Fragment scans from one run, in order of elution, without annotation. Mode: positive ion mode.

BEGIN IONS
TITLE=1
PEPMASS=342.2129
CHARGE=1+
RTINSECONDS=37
89.060 155
117.091 67
135.102 999
342.212 172
END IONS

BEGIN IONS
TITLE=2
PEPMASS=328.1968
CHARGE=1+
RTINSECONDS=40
89.060 156
103.075 150
117.091 41
135.102 999
328.197 51
END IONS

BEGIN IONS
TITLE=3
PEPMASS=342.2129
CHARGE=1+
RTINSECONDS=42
89.060 162
117.091 49
135.102 999
342.213 177
END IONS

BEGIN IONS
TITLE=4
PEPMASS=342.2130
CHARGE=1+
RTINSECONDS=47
89.060 142
117.091 57
135.102 999
342.213 205
END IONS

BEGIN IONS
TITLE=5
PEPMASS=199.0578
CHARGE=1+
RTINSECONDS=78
100.076 239
106.992 53
125.003 162
169.895 47
199.058 999
END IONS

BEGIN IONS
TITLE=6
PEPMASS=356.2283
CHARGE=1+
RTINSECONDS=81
117.091 192
131.107 166
149.117 999
356.227 130
END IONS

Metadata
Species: Cucumis melo and Pseudomonas chlororaphis
MS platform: Q Exactive
Preparation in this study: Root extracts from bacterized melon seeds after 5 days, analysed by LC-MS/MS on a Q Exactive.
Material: seed root
Time: 5 days
Strain: 3610
Setting: root position: extremo
Dataset: Bacterized roots 3
Keywords: bacterial interactions
